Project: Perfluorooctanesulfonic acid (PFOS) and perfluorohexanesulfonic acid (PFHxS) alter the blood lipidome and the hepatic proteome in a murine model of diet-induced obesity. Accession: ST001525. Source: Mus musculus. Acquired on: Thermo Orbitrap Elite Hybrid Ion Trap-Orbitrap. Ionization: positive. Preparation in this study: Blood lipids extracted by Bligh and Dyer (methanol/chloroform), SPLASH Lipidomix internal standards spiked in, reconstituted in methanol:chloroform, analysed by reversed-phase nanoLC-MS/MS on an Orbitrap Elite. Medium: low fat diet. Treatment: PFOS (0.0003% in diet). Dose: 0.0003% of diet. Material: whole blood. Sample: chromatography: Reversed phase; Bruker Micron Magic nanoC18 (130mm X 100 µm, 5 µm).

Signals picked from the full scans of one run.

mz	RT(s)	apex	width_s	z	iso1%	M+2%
387.193	3158	5.9e3	35	1	20	-
812.609	3158	2.8e3	62	-	-	-
363.196	3158	1.8e3	81	-	-	-
646.262	3158	1.4e3	28	-	-	-
408.909	3158	1.3e3	53	-	-	-
383.156	3158	1.1e3	44	-	-	-
516.305	3160	5.8e3	37	1	26	-
599.253	3160	1.4e3	81	-	-	-
420.188	3160	8.3e2	35	-	-	-
495.128	3162	1.0e4	46	1	22	-
506.360	3162	9.3e3	60	1	30	-
436.890	3162	4.9e3	49	-	-	-
507.121	3162	4.6e3	57	1	21	-
417.039	3162	4.4e3	27	-	-	-
597.059	3162	2.5e3	69	1	40	-
351.130	3162	1.8e3	54	-	-	-
603.105	3162	1.3e3	57	-	-	-
379.161	3162	1.1e3	42	-	-	-
359.240	3162	1.1e3	106	-	-	-
378.094	3162	1.1e3	27	-	-	-
567.068	3162	9.2e2	23	-	-	-
655.314	3164	3.8e3	93	-	-	-
413.077	3164	1.0e3	79	-	-	-
914.143	3164	9.6e2	16	-	-	-
485.113	3164	9.3e2	71	-	-	-
544.908	3166	1.9e4	29	1	8	-
579.917	3166	7.1e3	33	1	12	-
597.928	3166	5.3e3	33	-	-	-
625.084	3166	2.9e3	37	-	-	-
530.137	3166	1.9e3	61	-	-	-
574.912	3166	1.5e3	57	-	-	-
650.438	3166	1.4e3	109	-	-	-
592.263	3166	1.3e3	49	-	-	-
409.175	3166	1.1e3	17	-	-	-
715.892	3166	9.9e2	14	-	-	-
707.540	3166	9.1e2	23	-	-	-
631.565	3166	8.2e2	14	-	-	-
357.072	3168	1.0e4	28	-	-	-
620.943	3168	6.4e3	29	-	-	-
539.953	3168	5.2e3	82	-	-	-
424.897	3168	3.6e3	71	-	-	-
507.247	3168	2.2e3	37	-	-	-
912.144	3168	2.0e3	85	-	-	-
522.356	3168	1.5e3	59	-	-	-
623.315	3168	1.4e3	77	-	-	-
615.939	3168	1.2e3	71	-	-	-
765.178	3168	9.7e2	67	-	-	-
708.540	3168	9.3e2	50	-	-	-
599.503	3168	9.1e2	21	-	-	-
696.278	3171	4.6e3	33	1	37	-
622.370	3171	2.4e3	66	-	-	-
569.267	3171	1.4e3	56	-	-	-
497.343	3171	1.2e3	101	-	-	-
465.083	3171	1.1e3	67	-	-	-
603.175	3171	1.0e3	48	-	-	-
459.906	3174	6.9e3	57	-	-	-
464.314	3174	6.6e3	48	1	21	-
482.324	3174	5.9e3	105	1	26	-
357.146	3174	4.4e3	49	-	-	-
392.157	3174	2.9e3	52	-	-	-
430.888	3174	2.7e3	10	-	-	-
629.549	3174	2.4e3	67	1	45	-
432.885	3174	2.3e3	12	-	-	-
554.854	3174	2.3e3	52	-	-	-
479.187	3174	2.1e3	40	-	-	-
570.282	3174	2.0e3	74	-	-	-
406.172	3174	1.8e3	57	-	-	-
410.167	3174	1.7e3	41	-	-	-
414.270	3174	1.4e3	32	-	-	-
857.205	3174	1.0e3	53	-	-	-
487.105	3174	9.8e2	26	-	-	-
551.503	3174	9.5e2	16	-	-	-
594.376	3174	9.1e2	20	-	-	-
675.543	3174	8.2e2	15	-	-	-
441.240	3176	4.2e3	30	1	24	-
425.288	3176	2.9e3	74	-	-	-
677.296	3176	1.2e3	96	-	-	-
912.523	3176	1.2e3	62	-	-	-
796.546	3176	1.0e3	54	-	-	-
505.309	3176	9.3e2	20	-	-	-
745.555	3176	8.7e2	23	-	-	-
568.264	3178	4.9e3	53	-	-	-
528.272	3178	3.8e3	37	1	30	-
552.344	3178	1.4e3	37	-	-	-
730.159	3178	1.3e3	69	-	-	-
794.568	3178	1.0e3	45	-	-	-
623.374	3178	1.0e3	55	-	-	-
836.236	3178	1.0e3	44	-	-	-
859.529	3178	9.4e2	59	-	-	-
768.137	3178	7.6e2	40	-	-	-
433.089	3181	4.8e3	32	-	-	-
712.111	3181	1.0e3	88	-	-	-
570.355	3183	4.4e3	50	1	32	-
672.278	3183	3.6e3	50	1	33	-
812.614	3183	1.8e3	42	-	-	-
504.335	3183	1.7e3	44	-	-	-
656.318	3183	1.5e3	90	-	-	-
632.392	3183	1.2e3	20	-	-	-
584.229	3183	1.0e3	44	-	-	-
652.382	3183	9.4e2	58	-	-	-
400.579	3183	8.6e2	22	-	-	-
433.065	3183	8.5e2	39	-	-	-
557.094	3183	7.8e2	25	-	-	-
522.118	3183	7.5e2	60	-	-	-
504.306	3187	3.2e3	48	-	-	-
528.345	3187	2.1e3	30	-	-	-
508.339	3187	1.4e3	44	-	-	-
689.558	3187	1.2e3	103	-	-	-
728.144	3187	1.1e3	66	-	-	-
541.292	3187	1.0e3	29	-	-	-
559.131	3187	1.0e3	55	-	-	-
655.122	3187	9.4e2	75	-	-	-
708.169	3187	7.8e2	35	-	-	-
477.917	3191	2.2e3	68	-	-	-
581.284	3191	1.8e3	32	-	-	-
811.161	3191	1.7e3	61	1	83	-
802.161	3191	1.2e3	61	-	-	-
399.770	3191	1.1e3	79	-	-	-
874.202	3191	1.1e3	59	-	-	-
792.245	3191	9.9e2	64	-	-	-
1189.306	3191	9.7e2	37	-	-	-
361.032	3191	9.6e2	32	-	-	-
968.248	3191	9.1e2	56	-	-	-
894.229	3191	7.9e2	44	-	-	-
790.246	3194	2.6e3	88	-	-	-
836.198	3194	2.5e3	69	-	-	-
799.181	3194	1.5e3	93	-	-	-
523.114	3194	1.3e3	70	-	-	-
837.549	3194	9.5e2	36	-	-	-
369.989	3194	8.4e2	23	-	-	-
1295.365	3194	8.3e2	43	-	-	-
729.160	3199	3.5e3	93	-	-	-
686.182	3199	2.4e3	59	-	-	-
1221.345	3199	1.8e3	74	-	-	-
450.153	3199	1.4e3	23	-	-	-
805.263	3199	1.3e3	60	-	-	-
841.154	3199	9.2e2	49	-	-	-
816.574	3199	8.9e2	92	-	-	-
751.195	3199	8.7e2	61	-	-	-
546.355	3203	1.0e4	52	1	29	-
925.270	3203	9.6e3	61	-	-	-
559.303	3203	1.3e3	71	-	-	-
885.546	3203	9.7e2	70	-	-	-
597.158	3203	9.6e2	17	-	-	-
924.269	3208	1.0e4	75	-	-	-
1001.286	3208	4.4e3	65	-	-	-
852.248	3208	4.0e3	58	-	-	-
1148.324	3208	3.9e3	76	-	-	-
703.214	3208	1.6e3	34	-	-	-
435.308	3208	1.3e3	99	2	58	-
546.283	3210	1.1e4	70	1	33	-
927.267	3210	3.6e3	61	-	-	-
1220.344	3210	1.9e3	73	-	-	-
1150.323	3210	1.6e3	71	-	-	-
687.182	3210	1.4e3	66	-	-	-
688.180	3210	1.0e3	49	-	-	-
1146.325	3211	4.4e3	73	-	-	-
783.227	3211	1.8e3	36	-	-	-
761.205	3211	1.1e3	45	-	-	-
982.257	3211	9.6e2	42	-	-	-
595.137	3211	8.1e2	49	-	-	-
1002.285	3213	2.5e3	78	1	48	-
853.248	3213	2.1e3	65	-	-	-
652.195	3213	9.6e2	56	-	-	-
585.936	3213	8.5e2	27	-	-	-
1072.306	3214	2.2e3	62	1	105	78
783.224	3214	1.8e3	58	-	-	-
1223.343	3214	1.5e3	75	1	59	-
666.210	3214	8.3e2	41	-	-	-
998.287	3216	9.7e3	76	1	93	78
926.267	3216	6.8e3	65	-	-	-
1149.324	3216	2.7e3	70	-	-	-
702.213	3216	2.4e3	72	-	-	-
928.266	3216	1.8e3	56	1	49	-
500.933	3216	1.5e3	106	-	-	-
431.092	3217	3.3e3	15	-	-	-
534.998	3217	1.3e3	40	-	-	-
794.206	3217	9.9e2	23	-	-	-
854.247	3217	9.3e2	54	-	-	-
850.250	3219	6.7e3	71	1	76	-
806.206	3219	2.6e3	51	-	-	-
839.196	3219	1.1e3	39	-	-	-
792.227	3219	8.8e2	30	-	-	-
1151.323	3219	8.3e2	50	-	-	-
1222.344	3220	1.9e3	61	-	-	-
760.202	3220	1.2e3	83	-	-	-
812.162	3220	9.6e2	17	-	-	-
592.924	3220	8.9e2	45	-	-	-
813.160	3220	8.0e2	23	-	-	-
628.195	3220	7.7e2	61	-	-	-
983.258	3222	9.3e2	42	-	-	-
704.211	3223	1.1e3	40	-	-	-
1259.327	3223	8.0e2	26	-	-	-
807.207	3230	2.3e3	52	1	60	-
413.266	3252	1.2e3	35	-	-	-
356.074	3255	1.5e3	40	-	-	-
432.885	3258	3.8e3	10	-	-	-
434.882	3258	1.9e3	9	-	-	-
428.891	3258	1.8e3	12	-	-	-
430.888	3260	4.1e3	10	-	-	-
790.559	3268	6.2e3	6	-	-	-
774.565	3268	1.3e3	4	-	-	-
1114.288	3270	1.3e3	13	-	-	-
391.284	3270	1.3e3	53	-	-	-
1040.269	3270	8.5e2	11	-	-	-
893.231	3270	7.6e2	13	-	-	-
